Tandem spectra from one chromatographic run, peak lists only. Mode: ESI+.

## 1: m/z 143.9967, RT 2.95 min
<pre>
(122.0191 : 223)
(121.9660 : 94)
(120.9807 : 44)
(120.0235 : 65)
(102.9702 : 106)
(97.0075 : 29)
(88.0231 : 480)
(84.9597 : 491)
(79.0180 : 1000)
(70.0128 : 159)
(56.9652 : 85)
</pre>

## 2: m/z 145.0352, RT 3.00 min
<pre>
(122.0192 : 1000)
(121.9661 : 310)
(120.9808 : 52)
(118.0651 : 63)
(104.0086 : 22)
(103.9554 : 29)
(102.9702 : 99)
(97.0076 : 71)
(90.0196 : 52)
(84.9598 : 501)
(81.0144 : 87)
(62.9294 : 51)
(56.9652 : 23)
</pre>

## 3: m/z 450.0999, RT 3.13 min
<pre>
(428.0826 : 64)
(427.0844 : 727)
(409.0739 : 169)
(365.1378 : 337)
(348.1316 : 55)
(347.1277 : 1000)
(329.1179 : 341)
(325.1405 : 49)
(315.1943 : 73)
(303.1954 : 339)
(287.2007 : 51)
(269.1889 : 59)
(240.0541 : 305)
(86.0966 : 44)
</pre>

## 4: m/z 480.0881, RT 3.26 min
<pre>
(428.1502 : 32)
(420.1803 : 34)
(393.1118 : 37)
(376.1021 : 146)
(375.0996 : 1000)
(358.0918 : 56)
(357.0891 : 905)
(331.1098 : 170)
(252.0318 : 62)
(180.1015 : 45)
(140.0681 : 36)
(124.0753 : 32)
(120.0804 : 61)
(84.9595 : 57)
</pre>

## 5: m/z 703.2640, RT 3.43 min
<pre>
(303.1694 : 474)
(299.1382 : 143)
(181.1054 : 36)
(180.1019 : 1000)
(124.0756 : 104)
</pre>

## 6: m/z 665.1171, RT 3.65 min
<pre>
(586.4042 : 43)
(355.0447 : 1000)
(333.0621 : 198)
(268.9365 : 34)
(253.1974 : 37)
(140.0681 : 152)
(105.8555 : 33)
(87.0445 : 35)
(61.9200 : 32)
(51.0819 : 28)
</pre>

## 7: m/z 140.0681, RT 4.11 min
<pre>
(140.0682 : 1000)
(116.9723 : 21)
(116.9652 : 46)
(116.0019 : 18)
(114.0891 : 56)
(113.9638 : 18)
(97.9912 : 40)
(75.1000 : 15)
(74.0967 : 569)
(56.9653 : 678)
</pre>

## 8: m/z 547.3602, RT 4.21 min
<pre>
(547.3633 : 784)
(397.3091 : 58)
(390.6530 : 28)
(372.2601 : 58)
(371.2581 : 146)
(353.2484 : 96)
(314.1127 : 26)
(251.8842 : 29)
(141.0714 : 60)
(140.0681 : 1000)
(109.1008 : 35)
(81.0697 : 31)
(74.0968 : 41)
</pre>

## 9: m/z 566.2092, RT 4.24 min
<pre>
(544.1960 : 92)
(543.1929 : 474)
(526.1843 : 86)
(525.1821 : 551)
(463.2370 : 38)
(446.2296 : 157)
(445.2263 : 1000)
(428.2174 : 82)
(427.2154 : 721)
(409.2038 : 102)
(140.0683 : 22)
</pre>

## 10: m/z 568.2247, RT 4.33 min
<pre>
(545.2094 : 199)
(528.2014 : 126)
(527.1981 : 1000)
(509.1883 : 171)
(491.1762 : 74)
(465.2516 : 53)
(448.2446 : 55)
(447.2415 : 508)
(430.2337 : 74)
(429.2310 : 635)
(412.2233 : 95)
(411.2205 : 833)
(394.2119 : 32)
(393.2097 : 347)
</pre>

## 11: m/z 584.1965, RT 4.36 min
<pre>
(543.1735 : 75)
(525.1584 : 211)
(507.1525 : 70)
(463.2157 : 54)
(445.2027 : 103)
(428.1935 : 70)
(427.1922 : 669)
(410.1851 : 209)
(409.1823 : 1000)
(407.1673 : 211)
(373.2724 : 46)
(361.1152 : 50)
(124.0814 : 48)
(81.0700 : 78)
</pre>

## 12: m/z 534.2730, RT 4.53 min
<pre>
(488.2682 : 22)
(466.2548 : 148)
(465.2517 : 1000)
(448.2444 : 118)
(447.2412 : 757)
(429.2317 : 226)
(411.2208 : 156)
(393.2145 : 24)
(362.2326 : 328)
(344.2223 : 72)
</pre>

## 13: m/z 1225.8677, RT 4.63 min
<pre>
(809.9753 : 85)
(569.0218 : 72)
(374.2772 : 98)
(373.2738 : 1000)
(356.2675 : 103)
(355.2628 : 967)
(337.2519 : 138)
(292.8989 : 75)
(227.7413 : 74)
(163.1167 : 60)
(106.9516 : 64)
(70.9648 : 57)
</pre>

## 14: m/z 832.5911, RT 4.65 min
<pre>
(429.2603 : 92)
(427.2468 : 145)
(424.3082 : 75)
(408.2851 : 103)
(407.2792 : 183)
(390.2711 : 406)
(389.2685 : 1000)
(372.2609 : 345)
(371.2583 : 574)
(355.2608 : 127)
(354.2517 : 359)
(353.2473 : 640)
(336.2393 : 91)
(335.2361 : 159)
</pre>

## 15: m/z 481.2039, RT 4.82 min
<pre>
(463.3075 : 27)
(462.3031 : 36)
(444.2941 : 33)
(358.2057 : 35)
(353.2005 : 232)
(336.2396 : 30)
(336.1924 : 100)
(335.2325 : 51)
(335.1889 : 1000)
(318.1827 : 48)
(317.2236 : 25)
(317.1783 : 424)
(92.0528 : 46)
(75.0265 : 177)
</pre>

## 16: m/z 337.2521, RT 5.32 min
<pre>
(337.2565 : 1000)
(319.2419 : 106)
(279.2104 : 230)
(223.1500 : 68)
(209.1322 : 68)
(173.1322 : 102)
(159.1168 : 81)
(135.1173 : 67)
(121.1010 : 107)
(119.0854 : 86)
(109.1013 : 84)
(107.0858 : 68)
(95.0856 : 189)
(81.0702 : 98)
</pre>

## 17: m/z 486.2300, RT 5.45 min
<pre>
(486.2352 : 40)
(463.2139 : 216)
(446.2077 : 137)
(445.2039 : 1000)
(427.1964 : 44)
(409.1828 : 41)
(355.1721 : 53)
(322.9839 : 30)
(299.1385 : 34)
(285.0760 : 45)
</pre>

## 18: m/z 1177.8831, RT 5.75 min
<pre>
(375.2890 : 50)
(358.2822 : 110)
(357.2788 : 1000)
(339.2682 : 127)
(321.2570 : 43)
(247.1690 : 33)
(243.2103 : 37)
(229.1949 : 31)
(221.1535 : 38)
(215.1795 : 59)
(195.1378 : 49)
(189.1636 : 31)
(175.1481 : 34)
(135.1167 : 40)
</pre>

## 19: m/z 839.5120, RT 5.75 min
<pre>
(465.2145 : 148)
(448.2107 : 43)
(447.2089 : 314)
(446.2062 : 779)
(445.2035 : 572)
(430.2118 : 114)
(429.2083 : 876)
(428.2011 : 103)
(427.1917 : 160)
(426.1814 : 128)
(425.1765 : 109)
(412.2005 : 115)
(411.1981 : 1000)
(409.1815 : 171)
</pre>

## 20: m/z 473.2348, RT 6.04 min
<pre>
(410.1949 : 69)
(409.1929 : 887)
(392.1871 : 73)
(391.1825 : 1000)
(373.1723 : 112)
(313.2052 : 199)
(309.2101 : 172)
(188.9749 : 43)
(170.9642 : 48)
(149.0956 : 41)
(119.0856 : 44)
(109.1018 : 44)
(95.0856 : 43)
(56.9652 : 39)
</pre>

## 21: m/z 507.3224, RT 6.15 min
<pre>
(507.3212 : 363)
(446.9153 : 38)
(384.2502 : 184)
(383.2458 : 1000)
(224.8338 : 41)
(207.8031 : 35)
(123.0815 : 33)
(109.1011 : 40)
(104.1070 : 76)
(97.1009 : 38)
(52.0697 : 28)
</pre>

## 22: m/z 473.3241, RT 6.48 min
<pre>
(473.3230 : 1000)
(447.8860 : 23)
(427.0195 : 23)
(399.4384 : 20)
(346.7134 : 22)
(252.8246 : 24)
(131.0105 : 18)
(109.1021 : 18)
(79.9039 : 17)
(74.0966 : 271)
(64.9781 : 22)
(64.0110 : 18)
(62.8926 : 18)
(61.0385 : 17)
</pre>

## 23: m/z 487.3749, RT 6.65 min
<pre>
(487.3770 : 1000)
(451.3144 : 31)
(427.8858 : 25)
(285.9754 : 24)
(265.1855 : 21)
(224.9909 : 20)
(95.0856 : 23)
(80.9481 : 243)
(70.8935 : 17)
</pre>

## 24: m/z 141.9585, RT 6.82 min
<pre>
(131.9742 : 21)
(113.9636 : 42)
(88.0231 : 512)
(79.0180 : 1000)
(70.0128 : 167)
(56.9652 : 79)
</pre>

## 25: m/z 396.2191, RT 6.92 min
<pre>
(378.2091 : 68)
(356.1943 : 41)
(355.1939 : 550)
(353.1789 : 43)
(338.1860 : 134)
(337.1825 : 1000)
(336.1805 : 37)
(335.1654 : 315)
(265.3026 : 34)
(236.7888 : 40)
(84.0982 : 36)
(62.9855 : 24)
</pre>

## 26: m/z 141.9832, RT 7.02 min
<pre>
(113.9636 : 26)
(88.0231 : 490)
(79.0180 : 1000)
(70.0128 : 164)
(56.9652 : 86)
</pre>

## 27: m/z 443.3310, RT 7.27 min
<pre>
(443.3373 : 1000)
(377.7326 : 38)
(230.9616 : 40)
(179.0702 : 173)
(165.0914 : 146)
(90.9765 : 66)
(75.0516 : 29)
</pre>

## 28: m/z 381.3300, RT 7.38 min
<pre>
(381.3296 : 1000)
(363.3167 : 77)
(145.0429 : 230)
(142.0307 : 40)
(129.0478 : 172)
(126.0266 : 56)
(90.9769 : 45)
(80.9480 : 154)
(78.0346 : 39)
(73.9332 : 37)
(51.0117 : 35)
</pre>

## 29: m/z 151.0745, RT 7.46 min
<pre>
(151.0754 : 214)
(138.9800 : 120)
(133.9746 : 130)
(131.9742 : 166)
(128.0191 : 64)
(115.9640 : 173)
(113.9636 : 279)
(111.0202 : 225)
(97.0095 : 527)
(96.0093 : 67)
(88.0042 : 1000)
(87.0041 : 831)
(78.9990 : 72)
(77.9988 : 94)
</pre>

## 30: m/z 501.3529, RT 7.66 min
<pre>
(501.3561 : 1000)
(497.8594 : 32)
(481.2362 : 33)
(181.8810 : 27)
(170.0950 : 28)
(109.8966 : 25)
(90.9767 : 117)
(82.0887 : 24)
(80.9478 : 53)
(64.9775 : 33)
</pre>

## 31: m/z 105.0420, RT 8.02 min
<pre>
(105.0450 : 35)
(64.9275 : 77)
(64.0161 : 1000)
(62.9293 : 35)
(60.9583 : 68)
(60.0811 : 39)
(60.0447 : 30)
(58.9119 : 28)
(58.0655 : 168)
</pre>

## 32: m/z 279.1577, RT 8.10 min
<pre>
(279.1585 : 25)
(271.1129 : 24)
(219.0567 : 31)
(210.9196 : 23)
(150.0272 : 24)
(149.0233 : 1000)
(95.0852 : 22)
(90.9767 : 311)
(80.9480 : 146)
(57.0703 : 86)
</pre>

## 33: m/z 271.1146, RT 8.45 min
<pre>
(271.1150 : 1000)
(230.1404 : 66)
(184.8888 : 547)
(73.0104 : 47)
(57.0704 : 115)
</pre>

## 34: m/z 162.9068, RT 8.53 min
<pre>
(162.9071 : 173)
(116.0705 : 189)
(105.0335 : 1000)
(102.9154 : 143)
(90.9763 : 291)
(74.0855 : 163)
</pre>

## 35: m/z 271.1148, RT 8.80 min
<pre>
(271.1152 : 1000)
(230.1411 : 54)
(185.8895 : 77)
(184.8888 : 563)
(184.7892 : 35)
(162.9989 : 54)
(148.0871 : 64)
(135.0027 : 208)
(124.9900 : 44)
(62.0295 : 45)
(58.0697 : 37)
(57.0703 : 33)
</pre>

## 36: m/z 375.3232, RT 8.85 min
<pre>
(375.3236 : 1000)
(360.7451 : 71)
(262.3210 : 68)
(90.9768 : 489)
(80.9479 : 152)
</pre>

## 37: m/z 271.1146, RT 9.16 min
<pre>
(271.1148 : 1000)
(230.1393 : 56)
(225.1103 : 36)
(185.8886 : 76)
(184.8891 : 662)
(162.9981 : 60)
(135.0025 : 271)
(95.0073 : 26)
(90.9768 : 30)
(69.0999 : 27)
(61.9380 : 23)
</pre>

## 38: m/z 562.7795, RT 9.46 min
<pre>
(537.5581 : 51)
(278.9198 : 47)
(226.9514 : 185)
(199.1260 : 52)
(184.8893 : 49)
(158.9643 : 600)
(90.9767 : 1000)
(64.9779 : 46)
</pre>

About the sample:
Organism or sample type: Mus musculus
Acquired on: Q Exactive
Preparation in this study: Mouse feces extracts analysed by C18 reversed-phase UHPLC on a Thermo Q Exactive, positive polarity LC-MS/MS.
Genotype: Fpr1 knockout
Medium: high-fat diet
Material: feces
Study: SEED - Fpr1
